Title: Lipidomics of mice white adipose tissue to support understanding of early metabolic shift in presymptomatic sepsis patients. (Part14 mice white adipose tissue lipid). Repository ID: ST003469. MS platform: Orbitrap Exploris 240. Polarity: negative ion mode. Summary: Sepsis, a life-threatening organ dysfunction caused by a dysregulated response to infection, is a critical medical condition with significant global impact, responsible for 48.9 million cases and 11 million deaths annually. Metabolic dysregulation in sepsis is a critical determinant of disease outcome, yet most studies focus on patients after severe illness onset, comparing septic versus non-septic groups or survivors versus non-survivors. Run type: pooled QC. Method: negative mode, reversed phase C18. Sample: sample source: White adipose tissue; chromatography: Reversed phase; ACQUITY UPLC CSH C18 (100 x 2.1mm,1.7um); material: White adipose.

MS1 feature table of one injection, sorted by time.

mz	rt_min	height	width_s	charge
219.845	0.53	1.3e6	16	-
221.842	0.53	8.0e5	16	-
201.802	0.54	2.2e6	3	-
207.837	0.54	2.0e6	5	1
205.840	0.54	2.0e6	4	-
255.822	0.54	5.6e5	4	-
257.819	0.54	5.3e5	4	-
222.811	0.55	3.2e6	3	-
241.823	0.55	2.5e6	2	-
243.820	0.55	1.7e6	3	-
228.846	0.55	8.4e5	3	-
242.898	0.55	7.4e5	3	-
230.843	0.55	5.7e5	3	-
216.822	0.55	5.0e5	3	-
244.895	0.55	4.6e5	3	-
224.808	0.55	4.4e5	3	-
217.866	0.58	8.5e5	4	-
219.863	0.58	4.4e5	3	-
210.950	0.61	7.8e5	3	-
256.955	0.61	6.4e5	3	-
221.025	0.61	4.3e5	3	-
312.982	0.61	3.4e5	2	-
291.885	0.62	2.4e6	3	-
282.989	0.62	1.8e6	5	-
301.914	0.62	1.6e6	4	1
293.882	0.62	1.5e6	4	1
327.862	0.62	7.9e5	4	1
347.919	0.62	3.8e5	5	-
311.943	0.62	3.8e5	5	-
451.016	0.63	1.9e6	4	1
339.955	0.63	1.1e6	5	-
461.977	0.63	1.0e6	4	1
300.999	0.63	8.4e5	4	-
337.890	0.63	8.2e5	3	1
469.941	0.63	6.6e5	3	1
459.912	0.63	6.1e5	3	1
479.970	0.63	3.7e5	4	-
311.002	0.64	3.2e6	5	1
329.927	0.64	2.7e6	5	1
224.027	0.64	1.8e6	5	-
225.008	0.64	1.6e6	5	-
225.025	0.64	1.4e6	5	-
479.030	0.64	1.0e6	4	1
497.954	0.64	9.8e5	4	1
507.983	0.64	7.1e5	4	1
387.000	0.64	6.1e5	5	1
405.925	0.64	4.9e5	5	1
403.032	0.64	4.8e5	5	-
228.960	0.64	3.3e5	6	-
375.932	0.65	1.6e6	5	1
365.903	0.65	1.4e6	5	1
241.039	0.65	1.4e6	4	-
299.026	0.65	1.3e6	5	-
431.985	0.65	7.1e5	5	1
289.906	0.65	6.1e5	6	1
421.956	0.65	5.4e5	5	1
301.931	0.65	5.3e5	6	1
535.996	0.66	2.2e6	4	1
309.963	0.66	1.3e6	6	1
384.000	0.66	1.2e6	4	1
319.080	0.66	1.1e6	5	1
459.998	0.66	1.1e6	4	1
385.961	0.66	6.9e5	5	1
507.043	0.66	4.3e5	5	1
338.005	0.66	3.9e5	6	-
299.934	0.67	1.4e6	6	-
611.993	0.67	3.8e5	5	1
291.902	0.68	4.7e5	6	-
327.976	0.68	4.6e5	5	1
610.015	0.69	1.1e6	5	1
534.018	0.70	5.2e5	3	1
509.918	0.70	3.3e5	5	1
684.034	0.71	2.5e6	3	1
300.963	0.71	1.3e6	5	-
302.961	0.71	9.6e5	5	-
439.922	0.71	9.1e5	3	1
407.940	0.71	5.2e5	3	-
401.950	0.71	4.7e5	3	-
371.041	0.71	4.1e5	3	-
411.979	0.71	3.4e5	5	-
213.056	0.72	3.6e6	3	1
433.006	0.72	1.3e6	5	1
686.012	0.72	1.2e6	3	1
441.901	0.72	6.1e5	5	1
323.969	0.72	4.3e5	4	-
341.054	0.72	3.5e5	5	-
317.037	0.74	2.7e6	4	1
451.930	0.74	7.1e5	3	1
363.042	0.74	6.6e5	3	1
209.155	0.74	6.5e5	3	-
374.245	0.74	6.0e5	4	-
253.144	0.74	5.6e5	3	-
429.050	0.74	4.4e5	5	-
269.131	0.74	3.4e5	3	-
520.268	0.74	3.3e5	5	-
315.058	0.75	2.8e6	4	1
538.061	0.75	1.0e6	3	-
351.034	0.75	9.9e5	5	1
420.250	0.75	6.4e5	4	1
540.058	0.75	5.3e5	3	-
353.014	0.75	4.8e5	3	-
338.984	0.75	4.3e5	5	-
421.226	0.75	3.8e5	3	-
529.166	0.75	3.3e5	3	-
226.007	0.76	3.3e6	4	1
227.004	0.76	2.4e6	4	-
224.027	0.76	2.3e6	5	1
357.013	0.76	1.9e6	6	1
375.024	0.76	1.4e6	6	1
203.087	0.76	1.3e6	13	-
574.038	0.76	1.1e6	3	1
433.964	0.76	1.1e6	5	1
381.986	0.76	7.3e5	5	-
447.064	0.76	5.3e5	4	-
405.011	0.76	4.6e5	5	-
335.117	0.76	4.5e5	3	-
203.074	0.76	4.0e5	12	-
449.951	0.77	2.1e6	3	1
459.980	0.77	1.9e6	3	1
503.084	0.77	1.4e6	4	1
321.982	0.77	9.8e5	5	1
530.042	0.77	9.1e5	4	1
423.935	0.77	7.6e5	5	1
240.059	0.77	6.7e5	5	-
241.056	0.77	5.0e5	4	-
327.034	0.77	4.7e5	5	-
203.082	0.77	3.6e5	9	-
339.056	0.77	3.6e5	4	-
505.047	0.78	9.7e5	4	1
686.033	0.78	8.8e5	3	-
439.922	0.78	8.0e5	4	-
265.148	0.78	6.5e5	3	-
371.958	0.78	6.5e5	6	-
441.920	0.78	5.5e5	5	-
489.972	0.78	4.6e5	3	-
427.032	0.78	4.6e5	3	-
328.956	0.78	4.4e5	3	-
517.986	0.78	4.3e5	3	-
377.947	0.78	4.1e5	5	1
553.962	0.78	3.7e5	6	-
744.000	0.78	3.4e5	6	-
363.924	0.79	2.6e6	7	1
301.006	0.79	1.9e6	4	1
461.019	0.79	1.6e6	3	1
479.943	0.79	1.1e6	3	-
758.052	0.79	6.3e5	3	-
515.919	0.79	5.8e5	2	-
444.988	0.79	5.8e5	4	-
668.003	0.79	5.3e5	5	1
297.153	0.79	4.8e5	6	-
367.918	0.79	4.5e5	7	-
481.940	0.79	4.4e5	3	-
399.035	0.79	3.8e5	6	-
568.014	0.80	1.3e6	4	1
549.090	0.80	1.0e6	3	-
490.993	0.80	6.3e5	7	1
299.150	0.80	5.4e5	3	-
463.912	0.80	4.5e5	4	1
728.060	0.81	3.5e5	2	-
288.936	0.81	3.4e5	29	-
523.970	0.81	3.3e5	3	-
419.958	0.82	3.1e6	4	1
285.065	0.82	3.1e6	3	-
409.930	0.82	2.9e6	4	1
818.110	0.82	2.8e6	3	1
373.039	0.82	2.3e6	4	-
429.987	0.82	1.7e6	4	1
603.991	0.82	1.4e6	3	1
283.066	0.82	1.2e6	3	-
622.052	0.82	1.0e6	3	-
401.992	0.82	7.3e5	4	1
565.013	0.82	7.1e5	7	1
415.087	0.82	6.9e5	4	1
612.024	0.82	6.5e5	3	1
451.016	0.82	6.5e5	4	1
389.076	0.82	6.5e5	3	1
391.963	0.82	5.2e5	5	-
607.986	0.82	5.1e5	3	-
413.924	0.82	5.0e5	4	-
583.936	0.82	4.6e5	5	1
367.987	0.82	4.4e5	4	1
638.100	0.82	4.4e5	2	-
469.941	0.82	4.4e5	5	-
286.065	0.82	4.2e5	3	-
653.101	0.82	4.1e5	4	-
282.070	0.82	3.3e5	3	-
682.054	0.83	2.3e6	5	1
401.898	0.83	9.1e5	5	1
399.901	0.83	7.8e5	4	1
417.046	0.83	5.0e5	4	-
475.969	0.83	3.9e5	7	1
540.115	0.84	1.1e6	3	1
511.162	0.84	8.0e5	3	-
414.995	0.84	7.9e5	3	1
638.009	0.84	5.8e5	4	1
627.981	0.84	4.8e5	7	1
532.084	0.84	4.4e5	2	-
609.057	0.84	4.2e5	5	-
423.891	0.84	3.8e5	3	-
425.888	0.84	3.3e5	3	-
495.048	0.85	1.0e6	3	1
530.086	0.85	9.7e5	3	-
317.100	0.85	9.6e5	3	-
449.043	0.85	7.3e5	5	1
684.015	0.85	5.8e5	3	-
742.021	0.85	5.6e5	3	1
481.959	0.85	4.7e5	6	-
345.031	0.85	4.2e5	3	-
325.996	0.85	4.0e5	4	-
433.920	0.85	4.0e5	6	-
336.025	0.85	3.8e5	3	-
327.993	0.85	3.7e5	3	-
461.000	0.87	1.1e6	5	1
311.168	0.87	9.2e5	6	1
300.026	0.88	2.5e6	5	-
642.033	0.88	1.8e6	3	1
623.108	0.88	1.6e6	3	1
301.023	0.88	1.3e6	5	1
568.128	0.88	7.6e5	3	-
592.005	0.88	7.2e5	3	1
425.053	0.88	4.7e5	9	-
666.023	0.88	3.8e5	4	-
713.030	0.88	3.6e5	3	-
650.066	0.88	3.5e5	5	-
421.226	0.88	3.4e5	3	-
313.078	0.89	3.3e6	3	1
388.155	0.89	2.3e6	3	1
756.073	0.89	2.0e6	3	1
451.966	0.89	1.1e6	7	1
445.976	0.89	1.0e6	8	1
456.005	0.89	8.4e5	6	1
651.122	0.89	8.2e5	3	1
396.001	0.89	8.1e5	3	1
678.081	0.89	7.9e5	3	1
497.954	0.89	7.8e5	3	1
507.983	0.89	7.4e5	5	1
716.053	0.89	6.2e5	3	1
606.057	0.89	6.0e5	5	1
697.128	0.89	5.7e5	3	-
460.949	0.89	4.2e5	4	-
479.029	0.89	4.1e5	3	-
832.071	0.89	3.5e5	6	1
740.041	0.90	6.8e5	3	1
470.978	0.90	6.0e5	7	1
473.054	0.90	5.4e5	4	1
666.059	0.91	1.1e6	3	1
525.988	0.91	4.3e5	7	-
415.032	0.92	2.0e6	3	1
209.013	0.92	1.2e6	4	-
425.925	0.92	4.1e5	3	-
433.956	0.93	1.4e6	3	1
443.985	0.93	1.1e6	3	1
423.927	0.93	5.9e5	3	-
210.950	0.95	5.4e5	8	-
256.955	0.95	4.3e5	8	-
491.998	0.95	4.0e5	4	1
473.074	0.96	5.6e5	4	1
224.027	0.97	7.7e5	5	1
325.184	0.97	6.3e5	10	1
547.960	0.97	5.5e5	6	1
225.025	0.97	5.4e5	5	-
537.931	0.98	7.3e5	8	1
233.155	0.98	3.8e5	5	-
507.939	1.00	2.9e6	4	1
551.983	1.00	2.5e6	5	1
562.012	1.00	2.3e6	5	1
517.968	1.00	1.4e6	4	1
497.910	1.00	1.3e6	4	1
612.330	1.00	6.7e5	5	1
519.006	1.00	6.4e5	8	1
555.979	1.00	3.6e5	5	-
740.042	1.01	2.2e6	3	1
533.059	1.01	2.0e6	5	1
438.944	1.01	1.9e6	10	-
651.122	1.01	1.1e6	3	1
497.034	1.01	3.5e5	9	-
359.084	1.02	3.4e6	3	1
716.052	1.02	1.7e6	3	1
440.941	1.02	1.4e6	6	-
441.937	1.02	1.4e6	10	1
401.052	1.02	6.1e5	3	1
349.055	1.02	5.1e5	3	-
678.080	1.02	4.8e5	3	1
565.012	1.03	8.4e5	7	1
575.905	1.03	4.0e5	2	-
583.936	1.03	3.7e5	5	-
573.908	1.03	3.4e5	6	-
524.278	1.04	1.4e6	3	1
816.039	1.04	1.1e6	6	1
792.049	1.04	9.3e5	2	1
295.228	1.04	3.9e5	6	-
671.099	1.05	3.5e6	3	1
533.998	1.05	1.6e6	3	1
431.031	1.05	1.4e6	4	1
588.330	1.05	1.2e6	5	1
517.935	1.05	1.1e6	5	1
906.088	1.05	1.0e6	4	1
787.148	1.05	9.1e5	3	1
892.039	1.05	7.9e5	3	1
849.123	1.05	7.6e5	3	1
471.999	1.05	4.8e5	3	-
538.314	1.05	4.5e5	7	-
477.050	1.05	4.2e5	5	-
293.212	1.05	3.6e5	5	-
579.064	1.05	3.5e5	5	-
521.082	1.06	2.7e6	3	1
317.037	1.06	2.6e6	3	-
393.069	1.06	1.9e6	3	-
203.087	1.06	1.9e6	4	-
345.031	1.06	1.8e6	3	1
439.077	1.06	1.5e6	3	-
375.025	1.06	1.3e6	3	1
495.048	1.06	1.0e6	3	-
452.072	1.06	9.3e5	3	-
203.074	1.06	8.6e5	3	-
585.099	1.06	7.5e5	3	-
445.084	1.06	5.6e5	5	1
876.081	1.06	5.4e5	3	-
447.063	1.06	5.4e5	3	-
453.072	1.06	4.6e5	3	-
201.071	1.06	3.9e5	5	-
549.917	1.06	3.8e5	4	-
536.947	1.06	3.7e5	5	-
479.047	1.06	3.3e5	4	-
564.330	1.07	2.0e6	6	1
801.138	1.07	1.7e6	4	1
785.168	1.07	6.6e5	2	-
487.022	1.07	4.8e5	3	-
573.033	1.07	4.1e5	5	-
551.915	1.07	3.5e5	6	-
866.070	1.08	1.9e6	3	1
845.165	1.08	1.4e6	5	1
470.020	1.08	7.4e5	4	1
339.200	1.08	6.2e5	6	-
357.013	1.08	4.5e5	7	-
500.278	1.09	1.2e6	3	-
571.973	1.09	9.8e5	6	-
582.002	1.09	9.4e5	5	-
221.155	1.09	8.8e5	3	-
826.117	1.09	6.4e5	5	1
553.048	1.09	5.8e5	5	1
423.073	1.09	3.6e5	3	-
419.050	1.10	3.2e6	3	1
864.090	1.10	1.5e6	5	1
489.014	1.10	1.4e6	5	1
814.060	1.10	1.1e6	3	1
547.073	1.10	4.5e5	5	-
544.997	1.10	4.4e5	5	-
497.910	1.10	3.8e5	4	-
475.071	1.10	3.7e5	5	1
499.907	1.10	3.3e5	4	-
535.019	1.12	1.7e6	5	1
530.024	1.12	8.0e5	5	-
860.066	1.12	6.5e5	3	1
850.037	1.12	6.1e5	3	1
573.971	1.12	5.2e5	5	1
393.104	1.12	3.6e5	3	-
519.995	1.13	9.2e5	6	1
476.278	1.13	4.4e5	5	1
534.969	1.13	3.8e5	5	1
551.983	1.14	2.8e6	7	1
562.012	1.14	2.0e6	6	1
515.957	1.14	1.2e6	6	1
528.273	1.14	6.3e5	3	-
904.111	1.14	4.7e5	6	1
555.978	1.14	3.6e5	7	1
609.038	1.17	2.2e6	3	1
617.934	1.17	6.7e5	3	1
627.963	1.17	4.9e5	5	1
533.059	1.18	2.3e6	8	1
599.060	1.18	4.5e5	3	1
551.051	1.19	9.1e5	3	1
559.946	1.19	3.3e5	3	1
591.986	1.20	5.8e5	10	-
582.958	1.20	5.2e5	4	-
297.047	1.21	2.6e6	3	-
298.047	1.21	4.7e5	3	-
626.002	1.24	2.0e6	5	1
636.031	1.24	1.7e6	5	1
607.077	1.24	1.6e6	5	1
489.050	1.26	2.7e6	4	1
507.975	1.26	2.6e6	4	1
283.031	1.26	6.9e5	3	-
563.033	1.27	1.8e6	4	1
518.004	1.27	1.2e6	4	1
581.957	1.27	1.1e6	5	-
497.946	1.27	9.6e5	3	1
571.929	1.27	7.8e5	4	1
583.955	1.27	6.9e5	5	-
210.950	1.28	6.1e5	16	-
219.845	1.29	5.4e5	11	-
221.842	1.29	3.5e5	11	-
206.973	1.30	2.4e6	16	-
256.955	1.30	5.5e5	16	-
473.282	1.30	4.7e5	5	1
593.024	1.32	3.5e5	4	1
566.346	1.33	2.1e6	4	-
549.988	1.33	6.0e5	4	1
417.135	1.33	4.9e5	4	-
979.120	1.33	3.7e5	4	-
